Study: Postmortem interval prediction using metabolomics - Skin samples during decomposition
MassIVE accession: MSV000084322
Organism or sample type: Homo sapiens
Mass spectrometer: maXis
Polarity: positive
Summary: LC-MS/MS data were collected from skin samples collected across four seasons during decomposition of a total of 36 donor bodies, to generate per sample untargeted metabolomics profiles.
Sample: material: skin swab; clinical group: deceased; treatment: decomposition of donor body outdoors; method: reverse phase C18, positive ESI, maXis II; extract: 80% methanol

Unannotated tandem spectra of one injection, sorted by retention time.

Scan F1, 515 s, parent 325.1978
(113.085 10);(125.122 7);(135.075 9);(181.123 7);(227.141 12);
(255.031 9);(256.255 14);(265.241 14);(306.264 6);(323.186 7);
(323.251 7);(323.306 10);(325.201 100)

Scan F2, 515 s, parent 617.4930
(163.145 12);(169.152 14);(261.223 21);(275.229 16);(283.142 13);
(317.223 14);(319.205 13);(334.200 14);(335.197 24);(337.235 16);
(339.250 15);(429.368 12);(614.572 13);(615.458 100)

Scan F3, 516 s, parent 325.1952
(85.068 10);(240.291 4);(269.142 11);(309.234 3);(325.196 100)

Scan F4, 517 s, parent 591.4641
(176.119 28);(182.123 31);(195.110 34);(213.151 34);(251.172 28);
(261.218 39);(279.228 51);(291.192 30);(294.191 33);(295.229 45);
(335.211 83);(335.259 35);(336.235 37);(589.453 100)

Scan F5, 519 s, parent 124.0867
(106.028 19);(124.087 100)

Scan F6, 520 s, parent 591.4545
(111.059 30);(175.152 26);(281.262 25);(291.198 25);(293.225 26);
(295.214 26);(297.267 28);(310.311 29);(335.222 100);(356.290 26);
(430.326 26);(588.428 87);(589.398 45);(589.469 92)

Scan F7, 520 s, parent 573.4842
(95.090 10);(99.083 11);(227.121 11);(243.204 9);(277.204 12);
(293.199 14);(295.229 12);(313.258 10);(317.168 34);(318.171 13);
(319.273 9);(570.440 10);(571.436 18);(573.479 100)

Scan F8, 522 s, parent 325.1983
(97.099 14);(183.096 11);(212.161 11);(213.032 8);(256.246 7);
(256.269 8);(323.211 10);(325.196 100)

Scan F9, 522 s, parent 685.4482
(117.097 54);(227.168 55);(247.198 60);(261.217 53);(272.234 53);
(275.133 52);(291.223 91);(353.296 62);(411.239 54);(431.290 67);
(599.820 68);(665.517 66);(683.449 89);(683.537 100)

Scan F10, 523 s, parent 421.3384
(173.134 8);(188.135 7);(190.166 7);(191.184 7);(204.176 7);
(212.208 8);(217.143 23);(218.189 9);(226.152 9);(265.234 7);
(293.082 9);(293.114 18);(419.322 16);(421.334 100)

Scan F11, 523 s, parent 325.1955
(111.845 8);(155.001 26);(165.128 25);(265.100 11);(265.188 20);
(274.238 14);(289.172 8);(306.182 21);(323.293 9);(325.197 100)

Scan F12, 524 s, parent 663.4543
(327.080 40);(383.130 24);(439.196 36);(495.254 64);(496.268 38);
(551.340 23);(552.322 19);(607.369 25);(607.405 31);(608.394 15);
(660.487 21);(661.448 20);(661.496 36);(663.464 100)

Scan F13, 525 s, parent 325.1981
(95.049 9);(253.120 11);(256.261 17);(265.237 13);(268.115 8);
(307.241 9);(323.296 18);(325.197 100)

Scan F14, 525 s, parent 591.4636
(109.102 19);(125.094 13);(163.110 13);(193.121 15);(195.097 18);
(277.201 20);(295.269 14);(309.232 22);(310.235 23);(335.222 61);
(337.270 15);(589.420 13);(589.465 24);(591.455 100)

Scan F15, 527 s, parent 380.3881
(100.119 10);(111.117 6);(154.174 5);(170.151 5);(211.126 9);
(213.206 6);(217.195 13);(226.216 8);(310.314 6);(335.224 6);
(344.261 5);(364.321 5);(378.271 6);(380.387 100)

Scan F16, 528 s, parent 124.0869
(123.096 8);(124.013 3);(124.043 2);(124.086 100)

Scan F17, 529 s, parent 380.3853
(93.073 57);(97.096 63);(109.100 100);(142.126 58);(144.127 69);
(175.146 47);(377.064 30);(378.308 28);(378.334 79)

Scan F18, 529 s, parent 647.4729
(119.090 16);(213.112 20);(229.151 19);(279.237 19);(295.227 19);
(312.262 17);(314.283 16);(337.106 100);(353.268 18);(368.245 17);
(507.359 18);(629.467 16);(645.462 36);(645.523 30)

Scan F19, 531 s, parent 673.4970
(135.104 5);(245.222 5);(249.096 4);(263.230 5);(280.245 7);
(297.237 4);(337.275 8);(377.270 5);(545.381 4);(583.389 5);
(617.503 9);(671.400 5);(671.489 24);(673.494 100)

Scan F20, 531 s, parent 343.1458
(105.030 24);(129.066 17);(132.101 16);(163.079 100);(164.055 21);
(164.086 19);(191.081 13);(271.168 15);(341.241 12);(341.271 33)

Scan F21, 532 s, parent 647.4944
(111.081 39);(204.135 33);(259.203 30);(293.209 28);(336.242 28);
(337.104 84);(337.278 30);(353.215 39);(368.244 56);(391.252 40);
(455.058 29);(631.496 41);(645.454 100);(645.536 96)

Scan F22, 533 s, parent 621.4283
(111.055 12);(139.068 13);(266.173 16);(279.228 20);(335.221 19);
(339.268 11);(407.356 11);(515.383 12);(618.381 12);(618.422 22);
(618.528 18);(619.404 19);(619.457 44);(621.434 100)

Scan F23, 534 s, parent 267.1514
(249.140 100)

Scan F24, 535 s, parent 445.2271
(115.095 17);(181.082 19);(185.136 22);(193.180 17);(205.152 27);
(223.135 19);(259.025 26);(389.164 31);(425.423 31);(427.387 22);
(428.403 23);(443.276 17);(443.341 38);(445.233 100)

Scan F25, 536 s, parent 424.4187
(123.073 10);(159.117 11);(160.137 12);(172.166 12);(180.985 55);
(182.982 12);(186.184 100);(187.195 13);(199.144 13);(200.192 10);
(293.104 20);(329.282 11);(367.185 11);(422.412 13)

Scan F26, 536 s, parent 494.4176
(166.997 5);(168.101 6);(210.180 9);(213.119 5);(213.153 9);
(220.163 6);(238.180 100);(239.181 10);(256.185 14);(265.132 7);
(277.220 8);(294.270 6);(476.393 13);(494.411 20)

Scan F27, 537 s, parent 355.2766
(165.100 16);(170.153 14);(278.221 11);(335.243 5);(353.248 5);
(353.279 8);(355.279 100)

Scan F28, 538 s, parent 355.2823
(95.087 31);(111.126 66);(189.162 66);(245.195 71);(264.073 100);
(277.192 65);(353.311 46);(353.360 57)

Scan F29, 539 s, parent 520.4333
(109.025 32);(109.107 16);(150.125 16);(210.185 33);(238.176 100);
(239.182 24);(240.197 16);(256.196 49);(262.187 17);(278.250 19);
(502.364 17);(502.416 40);(518.377 25);(518.409 23)

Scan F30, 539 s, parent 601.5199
(107.084 9);(187.149 9);(220.091 10);(280.212 9);(281.248 14);
(308.204 9);(321.236 9);(365.121 14);(476.450 9);(525.473 11);
(573.490 9);(586.479 11);(599.404 10);(601.519 100)

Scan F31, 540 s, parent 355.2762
(118.087 10);(123.125 12);(139.148 15);(175.118 10);(279.234 10);
(337.272 6);(339.318 7);(345.261 5);(351.825 5);(353.216 12);
(353.363 11);(353.431 6);(355.278 100)

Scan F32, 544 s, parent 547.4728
(95.078 100);(97.108 95);(161.129 97);(167.072 74);(205.127 94);
(211.189 80);(221.158 81);(234.184 95);(235.181 76);(285.241 84);
(298.370 80);(476.373 83);(545.411 77);(545.467 70)

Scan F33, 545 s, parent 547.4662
(111.045 66);(119.091 74);(123.118 60);(165.096 59);(259.243 74);
(261.208 68);(266.173 90);(266.257 71);(295.208 61);(313.275 84);
(337.106 65);(508.493 65);(530.479 83);(544.439 100)

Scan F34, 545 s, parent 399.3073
(97.085 25);(156.153 8);(175.151 23);(243.197 14);(323.195 14);
(331.125 18);(397.286 11);(397.348 5);(397.392 10);(399.310 100)

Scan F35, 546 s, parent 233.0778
(207.112 5);(233.078 100)

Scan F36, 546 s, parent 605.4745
(95.084 11);(165.124 9);(248.208 17);(293.208 8);(307.214 10);
(313.275 15);(322.268 9);(367.253 10);(369.260 10);(589.481 8);
(602.518 18);(603.452 40);(603.561 12);(605.466 100)

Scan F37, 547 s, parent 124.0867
(123.089 22);(124.044 13);(124.086 100)

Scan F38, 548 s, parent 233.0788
(174.046 9);(176.030 6);(233.078 100)

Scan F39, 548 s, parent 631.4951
(166.097 7);(277.214 15);(279.215 11);(320.303 8);(323.287 7);
(337.276 20);(338.107 7);(351.248 8);(355.285 9);(392.237 9);
(615.513 9);(629.440 10);(629.472 20);(631.491 100)

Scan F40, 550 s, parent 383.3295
(100.070 21);(175.104 12);(179.175 13);(187.076 13);(228.169 14);
(233.228 11);(247.237 17);(253.175 11);(269.191 19);(338.329 10);
(381.208 16);(381.289 10);(381.315 11);(383.331 100)

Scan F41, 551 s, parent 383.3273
(135.120 17);(147.115 16);(164.151 18);(171.110 22);(175.121 20);
(247.245 18);(250.259 17);(312.323 63);(313.343 16);(327.110 19);
(339.342 15);(381.115 25);(381.295 14);(383.330 100)

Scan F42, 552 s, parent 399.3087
(151.134 23);(163.078 15);(227.167 19);(244.155 6);(287.167 11);
(298.233 18);(362.378 18);(380.391 15);(381.274 7);(397.237 9);
(397.394 11);(399.304 100)

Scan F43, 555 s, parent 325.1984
(110.980 9);(114.097 10);(136.994 10);(173.129 12);(193.061 4);
(223.097 10);(269.128 8);(284.286 3);(306.180 7);(307.180 7);
(323.100 9);(323.335 8);(325.199 100)

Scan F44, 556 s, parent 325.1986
(213.057 14);(284.346 10);(289.246 14);(323.185 11);(323.287 15);
(325.203 100)

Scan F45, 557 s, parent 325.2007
(125.122 12);(179.100 11);(210.138 15);(224.223 10);(230.017 19);
(271.274 7);(272.018 5);(278.219 12);(284.217 15);(285.063 17);
(308.295 15);(323.191 27);(323.270 13);(325.197 100)

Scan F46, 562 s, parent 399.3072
(137.129 20);(299.160 14);(356.210 14);(381.340 18);(396.971 8);
(397.315 45);(397.346 50);(397.400 9);(399.304 100)

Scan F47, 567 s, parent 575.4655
(95.071 9);(109.103 8);(127.113 8);(189.112 10);(227.122 7);
(245.206 8);(246.931 8);(263.243 8);(277.212 14);(290.209 8);
(313.276 10);(317.214 10);(319.225 17);(575.460 100)

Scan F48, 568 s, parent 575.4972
(95.089 54);(109.067 31);(109.092 28);(123.115 37);(149.128 37);
(179.083 31);(179.142 29);(263.238 35);(277.211 57);(313.276 100);
(337.040 32);(337.102 71);(341.304 28);(573.470 58)

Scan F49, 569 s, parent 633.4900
(141.125 8);(163.105 9);(212.132 10);(241.190 10);(253.180 8);
(280.235 9);(283.266 52);(337.281 16);(365.141 10);(531.381 8);
(617.491 9);(618.504 9);(630.484 10);(631.484 100)

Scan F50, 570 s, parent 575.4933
(95.086 7);(109.106 7);(149.122 7);(261.117 13);(285.233 8);
(290.213 8);(313.276 14);(338.100 6);(342.308 7);(365.142 9);
(459.332 7);(573.462 18);(573.489 17);(575.500 100)

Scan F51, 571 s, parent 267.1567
(250.182 12);(250.251 33);(267.156 100)

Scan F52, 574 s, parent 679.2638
(283.259 43);(284.255 9);(293.197 9);(337.107 47);(338.098 30);
(353.268 8);(365.138 100);(366.069 8);(366.138 51);(380.237 8);
(676.610 44);(677.518 10);(677.574 12);(677.613 19)

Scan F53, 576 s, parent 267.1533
(249.151 21);(249.208 18);(267.154 100)

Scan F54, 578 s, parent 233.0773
(232.210 9);(233.023 15);(233.081 100);(233.135 11);(233.192 10);
(233.283 4)

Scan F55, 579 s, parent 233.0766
(175.106 11);(191.118 14);(192.908 13);(233.077 100)

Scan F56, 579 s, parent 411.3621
(161.096 4);(163.097 6);(173.021 6);(212.030 7);(275.269 7);
(291.199 4);(293.234 3);(325.173 5);(336.781 3);(341.319 6);
(353.345 3);(375.720 2);(395.283 5);(411.357 100)

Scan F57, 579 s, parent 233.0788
(192.082 100);(192.119 31)

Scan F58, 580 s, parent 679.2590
(111.065 5);(161.114 4);(283.262 21);(284.265 5);(336.191 5);
(337.104 65);(338.112 14);(365.058 4);(365.136 100);(366.113 7);
(676.517 10);(676.598 7);(677.510 8);(677.615 7)

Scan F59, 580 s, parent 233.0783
(193.086 10);(233.079 100)

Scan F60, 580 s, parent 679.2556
(129.088 10);(167.104 7);(283.261 34);(285.262 9);(337.103 100);
(338.102 7);(339.284 7);(365.138 86);(366.134 53);(366.208 11);
(676.583 8);(676.622 17);(677.497 9);(677.561 7)
